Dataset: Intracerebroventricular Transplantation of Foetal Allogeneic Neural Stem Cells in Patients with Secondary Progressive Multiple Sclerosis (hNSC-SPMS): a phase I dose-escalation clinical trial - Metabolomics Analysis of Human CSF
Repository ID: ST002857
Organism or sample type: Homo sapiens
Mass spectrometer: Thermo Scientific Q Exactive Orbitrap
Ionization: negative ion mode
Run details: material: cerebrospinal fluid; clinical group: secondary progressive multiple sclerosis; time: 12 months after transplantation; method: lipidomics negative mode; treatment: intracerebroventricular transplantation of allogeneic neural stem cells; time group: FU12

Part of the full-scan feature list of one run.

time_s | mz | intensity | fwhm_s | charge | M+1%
189 | 393.299 | 2.2e4 | 4 | - | -
189 | 953.123 | 1.5e4 | 8 | - | -
189 | 165.102 | 1.5e4 | 43 | - | -
189 | 194.093 | 1.4e4 | 37 | - | -
189 | 253.156 | 1.1e4 | 3 | - | -
190 | 579.070 | 8.6e4 | 13 | - | -
190 | 581.069 | 3.0e4 | 7 | - | -
190 | 156.980 | 1.4e4 | 4 | - | -
190 | 797.127 | 1.2e5 | 7 | 1 | 78
190 | 337.312 | 9.5e4 | 4 | 1 | 27
190 | 824.147 | 6.9e4 | 6 | - | -
190 | 826.146 | 4.8e4 | 7 | 1 | 45
190 | 761.150 | 4.0e4 | 3 | 1 | 69
190 | 670.176 | 2.3e4 | 8 | - | -
190 | 224.129 | 1.8e4 | 43 | - | -
190 | 875.146 | 1.6e4 | 8 | - | -
190 | 211.134 | 1.2e4 | 5 | - | -
190 | 459.328 | 1.2e4 | 6 | - | -
191 | 283.167 | 7.4e4 | 42 | - | -
191 | 922.134 | 1.6e4 | 5 | - | -
191 | 728.109 | 1.4e4 | 5 | - | -
191 | 205.159 | 1.3e4 | 11 | - | -
191 | 223.108 | 1.3e4 | 4 | - | -
191 | 202.098 | 1.1e4 | 8 | - | -
191 | 425.364 | 4.0e4 | 14 | - | -
191 | 819.595 | 9.8e3 | 4 | - | -
192 | 227.140 | 1.0e4 | 3 | - | -
192 | 521.101 | 5.6e4 | 5 | - | -
192 | 713.054 | 2.5e4 | 12 | 1 | 73
192 | 284.162 | 1.8e4 | 27 | - | -
192 | 205.098 | 1.3e4 | 30 | - | -
192 | 213.124 | 1.3e4 | 67 | - | -
192 | 206.093 | 1.2e4 | 69 | - | -
192 | 267.172 | 1.1e4 | 6 | - | -
192 | 271.228 | 1.1e4 | 7 | - | -
193 | 789.146 | 6.6e4 | 4 | 1 | 74
193 | 209.093 | 1.4e4 | 35 | - | -
193 | 876.147 | 1.2e4 | 4 | - | -
194 | 857.094 | 6.4e4 | 9 | - | -
194 | 859.092 | 5.7e4 | 8 | 1 | 58
194 | 325.311 | 2.9e4 | 8 | - | -
194 | 439.380 | 2.1e4 | 8 | - | -
194 | 886.112 | 1.9e4 | 11 | - | -
194 | 535.409 | 1.7e4 | 9 | - | -
194 | 270.216 | 1.5e4 | 5 | - | -
194 | 779.117 | 1.1e5 | 8 | 1 | 67
194 | 653.088 | 1.0e5 | 12 | - | -
194 | 655.089 | 4.3e4 | 7 | 1 | 45
194 | 894.206 | 3.2e4 | 4 | 1 | 76
194 | 176.082 | 2.5e4 | 37 | - | -
194 | 877.218 | 2.1e4 | 2 | 1 | 86
194 | 154.098 | 1.5e4 | 76 | - | -
194 | 835.133 | 1.3e4 | 2 | - | -
194 | 825.113 | 1.3e4 | 2 | - | -
194 | 223.108 | 1.2e4 | 25 | - | -
195 | 212.129 | 3.4e4 | 50 | - | -
195 | 867.188 | 3.1e4 | 4 | 1 | 75
195 | 827.174 | 2.7e4 | 8 | 1 | 68
195 | 956.155 | 4.8e4 | 6 | 1 | 81
195 | 715.054 | 1.3e4 | 4 | - | -
195 | 196.109 | 1.1e4 | 11 | - | -
195 | 929.133 | 2.7e4 | 7 | 1 | 77
195 | 270.146 | 1.3e4 | 32 | - | -
195 | 381.010 | 1.1e4 | 6 | - | -
196 | 242.140 | 1.1e4 | 5 | - | -
197 | 223.375 | 5.5e4 | 5 | - | -
197 | 460.079 | 1.6e4 | 2 | - | -
197 | 234.125 | 1.5e4 | 31 | - | -
197 | 125.071 | 1.2e4 | 66 | - | -
197 | 152.082 | 1.1e4 | 3 | - | -
197 | 226.108 | 1.0e4 | 3 | - | -
197 | 222.684 | 2.2e4 | 3 | - | -
197 | 177.103 | 1.5e4 | 36 | - | -
197 | 271.941 | 1.5e4 | 28 | - | -
197 | 227.140 | 1.4e4 | 33 | - | -
197 | 351.016 | 1.3e4 | 16 | - | -
197 | 164.071 | 1.3e4 | 33 | - | -
197 | 281.187 | 8.2e3 | 3 | - | -
197 | 283.029 | 8.6e4 | 27 | 1 | 16
197 | 572.112 | 1.2e4 | 5 | - | -
197 | 241.119 | 1.1e4 | 16 | - | -
198 | 343.037 | 1.1e5 | 29 | 1 | 34
198 | 229.930 | 1.4e4 | 18 | - | -
198 | 203.059 | 1.3e4 | 20 | - | -
198 | 231.090 | 1.2e4 | 33 | - | -
198 | 284.170 | 1.2e4 | 3 | - | -
198 | 147.055 | 9.4e3 | 4 | - | -
198 | 238.145 | 8.6e3 | 7 | - | -
198 | 330.023 | 1.6e4 | 17 | - | -
198 | 156.980 | 1.2e4 | 37 | - | -
198 | 162.066 | 1.1e4 | 3 | - | -
198 | 543.120 | 9.8e3 | 5 | - | -
199 | 729.179 | 8.9e4 | 4 | 1 | 64
199 | 723.147 | 4.1e4 | 5 | 1 | 35
199 | 188.010 | 2.6e4 | 21 | - | -
199 | 524.112 | 1.9e4 | 24 | - | -
199 | 377.986 | 1.8e4 | 24 | - | -
199 | 453.395 | 1.7e4 | 8 | - | -
199 | 346.001 | 1.1e4 | 15 | - | -
199 | 583.103 | 1.0e4 | 8 | - | -
199 | 160.097 | 9.7e3 | 9 | - | -
199 | 299.007 | 5.2e4 | 24 | - | -
199 | 269.013 | 4.1e4 | 21 | - | -
199 | 365.032 | 2.5e4 | 21 | - | -
199 | 615.162 | 1.6e4 | 4 | - | -
199 | 425.041 | 1.4e4 | 24 | - | -
199 | 386.983 | 1.1e4 | 7 | - | -
199 | 214.108 | 9.4e3 | 6 | - | -
200 | 746.169 | 1.1e5 | 4 | 1 | 68
200 | 376.988 | 2.1e4 | 27 | - | -
200 | 761.584 | 1.8e4 | 2 | - | -
200 | 563.130 | 1.5e4 | 7 | - | -
200 | 646.132 | 1.5e4 | 30 | - | -
200 | 400.999 | 1.3e4 | 16 | - | -
200 | 281.151 | 9.6e3 | 5 | - | -
200 | 329.022 | 4.4e4 | 23 | - | -
200 | 653.144 | 1.7e4 | 10 | - | -
200 | 241.156 | 1.6e4 | 33 | - | -
200 | 767.206 | 1.4e4 | 4 | - | -
200 | 182.093 | 1.3e4 | 48 | - | -
200 | 427.003 | 1.2e4 | 7 | - | -
200 | 194.118 | 1.0e4 | 18 | - | -
200 | 183.102 | 9.8e3 | 5 | - | -
200 | 870.168 | 1.8e4 | 6 | - | -
200 | 150.055 | 1.3e4 | 67 | - | -
200 | 200.173 | 9.0e3 | 6 | - | -
201 | 171.113 | 2.8e4 | 74 | - | -
201 | 166.098 | 1.3e4 | 36 | - | -
201 | 237.029 | 2.3e4 | 28 | - | -
201 | 378.985 | 1.4e4 | 18 | - | -
201 | 202.098 | 1.2e4 | 17 | - | -
201 | 205.159 | 1.0e4 | 5 | - | -
201 | 431.033 | 9.8e3 | 11 | - | -
202 | 344.999 | 5.1e4 | 27 | - | -
202 | 353.343 | 4.2e4 | 6 | - | -
202 | 159.014 | 3.0e4 | 29 | - | -
202 | 896.191 | 2.5e4 | 4 | 1 | 66
202 | 177.968 | 1.6e4 | 30 | - | -
202 | 534.355 | 1.6e4 | 15 | - | -
202 | 460.079 | 1.4e4 | 4 | - | -
202 | 231.143 | 1.3e4 | 23 | - | -
202 | 201.322 | 1.3e4 | 2 | - | -
202 | 239.445 | 1.2e4 | 2 | - | -
202 | 286.203 | 8.4e3 | 5 | - | -
202 | 222.977 | 3.9e4 | 26 | - | -
202 | 833.191 | 2.7e4 | 4 | 1 | 75
202 | 869.167 | 2.3e4 | 5 | - | -
202 | 871.166 | 2.2e4 | 5 | 1 | 60
202 | 840.577 | 2.1e4 | 4 | 1 | 54
202 | 222.684 | 1.9e4 | 3 | - | -
202 | 441.018 | 1.8e4 | 24 | - | -
202 | 360.977 | 1.7e4 | 20 | - | -
202 | 815.181 | 1.7e4 | 3 | 1 | 71
202 | 250.156 | 1.6e4 | 32 | - | -
202 | 242.140 | 1.0e4 | 23 | - | -
202 | 177.981 | 9.9e3 | 6 | - | -
202 | 142.086 | 8.7e3 | 5 | - | -
203 | 189.007 | 3.4e4 | 28 | - | -
203 | 816.577 | 1.7e4 | 4 | - | -
203 | 185.093 | 1.3e4 | 88 | - | -
203 | 233.130 | 8.9e3 | 2 | - | -
203 | 201.061 | 4.5e4 | 35 | - | -
203 | 318.994 | 2.5e4 | 28 | - | -
203 | 205.997 | 1.2e4 | 23 | - | -
203 | 321.051 | 1.1e4 | 15 | - | -
203 | 649.553 | 1.1e4 | 2 | - | -
204 | 208.950 | 1.8e4 | 36 | - | -
204 | 152.082 | 1.1e4 | 22 | - | -
204 | 141.052 | 1.1e4 | 9 | - | -
204 | 266.152 | 1.0e4 | 10 | - | -
204 | 162.066 | 9.1e3 | 6 | - | -
204 | 288.182 | 1.7e4 | 77 | - | -
204 | 284.170 | 9.8e3 | 5 | - | -
204 | 392.966 | 9.3e3 | 4 | - | -
204 | 143.990 | 8.5e3 | 4 | - | -
204 | 154.086 | 6.6e4 | 79 | - | -
204 | 345.034 | 3.4e4 | 27 | - | -
204 | 284.991 | 2.1e4 | 29 | - | -
204 | 361.012 | 1.9e4 | 28 | - | -
204 | 304.979 | 1.3e4 | 21 | - | -
204 | 211.134 | 1.1e4 | 16 | - | -
204 | 180.077 | 1.1e4 | 2 | - | -
204 | 198.124 | 1.1e4 | 19 | - | -
204 | 251.140 | 9.9e3 | 6 | - | -
204 | 240.161 | 7.5e3 | 4 | - | -
205 | 533.353 | 3.7e4 | 26 | - | -
205 | 237.992 | 3.1e4 | 28 | - | -
205 | 188.971 | 2.2e4 | 24 | - | -
205 | 244.156 | 1.3e4 | 57 | - | -
205 | 286.003 | 9.8e3 | 9 | - | -
205 | 655.159 | 8.7e3 | 2 | - | -
205 | 367.359 | 7.1e4 | 4 | 1 | 21
205 | 174.113 | 1.6e4 | 49 | - | -
205 | 330.984 | 1.6e4 | 24 | - | -
205 | 254.949 | 1.4e4 | 25 | - | -
205 | 184.010 | 1.1e4 | 16 | - | -
205 | 280.167 | 8.4e3 | 3 | - | -
206 | 519.391 | 4.9e4 | 19 | - | -
206 | 394.982 | 1.3e4 | 23 | - | -
206 | 534.409 | 9.9e4 | 19 | - | -
